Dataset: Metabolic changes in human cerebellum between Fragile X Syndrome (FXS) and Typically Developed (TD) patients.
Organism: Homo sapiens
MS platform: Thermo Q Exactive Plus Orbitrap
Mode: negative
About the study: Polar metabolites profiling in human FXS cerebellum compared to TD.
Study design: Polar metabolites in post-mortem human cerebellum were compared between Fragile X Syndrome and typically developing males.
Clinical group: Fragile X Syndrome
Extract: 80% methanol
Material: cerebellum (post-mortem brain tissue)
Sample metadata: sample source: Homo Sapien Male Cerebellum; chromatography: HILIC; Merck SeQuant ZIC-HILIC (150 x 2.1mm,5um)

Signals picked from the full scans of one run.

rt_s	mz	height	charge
535	152.071	2.0e4	-
535	82.960	1.8e4	-
535	351.042	1.6e4	-
535	92.020	1.6e4	-
535	362.998	6.0e4	-
535	364.993	2.9e4	-
535	345.035	1.6e4	-
536	173.967	4.4e4	-
536	174.116	3.9e4	-
536	143.959	3.4e4	-
536	183.102	2.5e4	-
536	199.850	2.1e4	-
536	269.953	2.0e4	-
536	151.076	1.6e4	-
536	436.145	2.0e4	-
538	206.958	8.8e4	-
538	143.975	5.5e4	-
538	209.953	3.8e4	-
538	384.980	2.7e4	-
538	217.854	2.3e4	-
538	138.019	2.2e4	-
538	558.065	2.1e4	-
538	231.955	8.5e4	-
539	320.988	5.1e4	-
539	342.969	4.1e4	-
539	169.985	3.9e4	-
539	163.061	3.6e4	-
539	137.035	3.3e4	-
539	287.050	3.2e4	-
539	337.797	2.7e4	-
539	233.955	2.5e4	-
539	74.989	2.5e4	-
539	125.964	2.4e4	-
539	334.126	2.1e4	-
539	322.983	2.0e4	-
539	144.066	1.9e4	-
539	216.013	1.8e4	-
539	295.035	1.7e4	-
539	339.040	1.6e5	1
539	305.886	1.9e4	-
541	120.065	1.2e5	-
541	261.097	6.9e4	-
541	194.004	4.4e4	-
541	271.933	3.8e4	-
541	209.978	2.8e4	-
541	106.917	2.3e4	-
541	156.066	2.1e4	-
541	217.007	2.1e4	-
541	114.935	1.9e4	-
541	394.135	1.7e4	-
541	136.039	1.6e4	-
541	271.948	3.0e4	-
541	334.798	2.2e4	-
542	171.006	3.2e4	-
542	116.923	3.0e4	-
542	272.884	3.0e4	-
542	339.796	2.4e4	-
542	336.796	1.7e4	-
542	125.035	1.6e4	-
542	338.796	2.8e4	-
542	293.915	2.0e4	-
543	340.796	3.8e4	-
543	122.024	3.1e4	-
543	116.924	3.0e4	-
543	148.051	2.9e4	-
543	272.054	2.6e4	-
543	262.819	2.3e4	-
543	90.026	2.3e4	-
543	82.953	1.6e4	-
545	201.906	4.4e4	-
545	201.113	2.5e4	-
545	372.964	2.1e4	-
545	142.050	1.6e4	-
546	132.056	6.7e4	-
546	91.029	4.2e4	-
546	136.051	3.6e4	-
546	228.932	3.1e4	-
546	190.017	2.6e4	-
546	122.035	2.4e4	-
546	113.034	2.1e4	-
546	295.020	1.8e4	-
546	219.992	1.8e4	-
546	181.086	1.7e4	-
546	184.133	1.6e4	-
548	220.101	2.0e4	-
548	213.113	1.9e4	-
549	426.023	5.9e4	-
549	74.992	3.9e4	-
549	300.049	3.6e4	-
549	116.932	3.1e4	-
549	214.908	2.6e4	-
549	144.915	2.4e4	-
549	256.847	2.3e4	-
549	158.089	1.9e4	-
551	118.926	1.4e5	-
551	201.947	2.3e4	-
551	172.105	2.2e4	-
551	132.899	2.2e4	-
551	192.854	2.0e4	-
551	167.071	1.7e4	-
